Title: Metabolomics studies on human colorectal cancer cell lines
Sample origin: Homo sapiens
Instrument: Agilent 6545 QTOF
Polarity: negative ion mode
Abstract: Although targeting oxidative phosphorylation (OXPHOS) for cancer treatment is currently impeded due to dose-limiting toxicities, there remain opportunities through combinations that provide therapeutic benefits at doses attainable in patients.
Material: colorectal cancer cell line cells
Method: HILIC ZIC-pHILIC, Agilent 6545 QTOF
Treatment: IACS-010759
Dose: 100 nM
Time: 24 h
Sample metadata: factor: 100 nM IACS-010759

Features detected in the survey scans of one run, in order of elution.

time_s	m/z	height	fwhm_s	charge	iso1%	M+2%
609	298.913	3.1e3	145	-	-	-
610	352.098	9.8e3	34	-	-	-
610	339.222	2.3e3	16	-	-	-
610	144.064	2.1e3	33	-	-	-
612	297.173	2.3e3	66	-	-	-
613	216.087	3.5e3	31	-	-	-
614	135.045	2.6e3	24	-	-	-
614	380.903	2.1e3	35	-	-	-
614	434.123	2.6e3	18	-	-	-
615	250.979	2.3e3	15	-	-	-
615	381.001	2.3e3	34	-	-	-
615	293.196	2.2e3	19	-	-	-
616	247.460	3.2e3	6	-	-	-
617	172.061	3.5e3	28	-	-	-
617	182.070	2.3e3	26	-	-	-
618	331.001	2.9e3	28	-	-	-
618	172.077	2.5e3	22	-	-	-
618	603.988	2.9e3	3	-	-	-
619	444.996	3.4e3	14	-	-	-
619	373.104	2.5e3	53	-	-	-
619	411.090	2.3e3	41	-	-	-
619	358.879	2.3e3	84	-	-	-
619	326.187	2.3e3	76	-	-	-
620	196.028	3.1e3	24	-	-	-
620	147.066	2.8e3	32	-	-	-
620	283.284	2.3e3	47	-	-	-
621	189.033	3.1e3	11	-	-	-
621	293.197	2.4e3	24	-	-	-
621	138.000	2.2e3	7	-	-	-
622	173.109	3.8e3	30	-	-	-
622	138.019	2.4e3	22	-	-	-
622	295.003	2.7e3	28	-	-	-
622	339.221	2.3e3	16	-	-	-
622	438.965	2.3e3	156	-	-	-
624	180.034	3.3e3	55	-	-	-
624	220.936	3.2e3	14	-	-	-
624	247.450	3.1e3	5	-	-	-
624	436.109	3.1e3	11	-	-	-
626	603.989	2.7e3	19	-	-	-
626	173.093	8.3e3	30	-	-	-
626	416.111	4.7e3	22	-	-	-
634	471.967	2.2e3	15	-	-	-
635	120.053	4.8e3	9	-	-	-
635	352.098	9.9e3	15	-	-	-
635	594.990	2.3e3	3	-	-	-
636	189.036	3.1e3	28	-	-	-
636	115.934	2.7e3	168	-	-	-
636	138.000	2.5e3	35	-	-	-
636	250.976	2.5e3	26	-	-	-
637	325.205	3.9e3	34	-	-	-
637	247.453	3.3e3	18	-	-	-
637	411.090	2.6e3	31	-	-	-
637	379.931	2.1e3	107	-	-	-
638	326.051	2.2e3	28	-	-	-
639	320.895	3.4e3	73	-	-	-
639	193.068	2.3e3	30	-	-	-
640	193.050	4.0e3	20	-	-	-
641	253.017	2.6e3	41	-	-	-
641	96.982	2.2e3	5	-	-	-
641	380.999	2.4e3	13	-	-	-
643	342.025	4.6e3	24	-	-	-
643	111.017	2.5e3	38	-	-	-
644	394.998	4.4e3	22	-	-	-
644	98.025	4.0e3	17	-	-	-
644	188.052	3.0e3	103	-	-	-
645	326.031	3.8e3	49	-	-	-
645	344.040	3.6e3	42	-	-	-
645	444.996	3.3e3	10	-	-	-
645	342.047	2.5e3	15	-	-	-
645	173.045	2.5e3	35	-	-	-
645	293.176	4.3e3	134	-	-	-
647	174.955	2.1e3	12	-	-	-
647	544.992	2.8e3	6	-	-	-
647	116.049	2.6e3	21	-	-	-
647	191.017	2.6e3	36	-	-	-
649	295.002	2.7e3	28	-	-	-
649	235.007	3.9e3	201	-	-	-
649	329.115	2.2e3	143	-	-	-
651	418.099	4.6e3	16	-	-	-
652	161.064	3.5e3	23	-	-	-
652	436.111	2.5e3	9	-	-	-
653	416.112	4.0e3	30	-	-	-
654	116.036	5.2e3	26	-	-	-
654	311.188	2.9e3	5	-	-	-
655	744.953	2.4e3	148	-	-	-
655	138.019	2.3e3	15	-	-	-
656	74.025	3.8e3	23	-	-	-
656	270.995	7.0e3	28	-	-	-
656	199.037	3.6e3	24	-	-	-
656	488.961	2.5e3	55	-	-	-
656	203.103	2.4e3	39	-	-	-
658	289.004	5.0e3	23	-	-	-
658	221.031	2.6e3	7	-	-	-
659	351.154	1.0e4	23	-	-	-
659	544.991	2.8e3	5	-	-	-
659	287.989	2.7e3	28	-	-	-
659	192.001	2.6e3	19	-	-	-
660	192.998	7.7e3	22	-	-	-
660	193.015	3.7e3	25	-	-	-
660	269.979	3.6e3	26	-	-	-
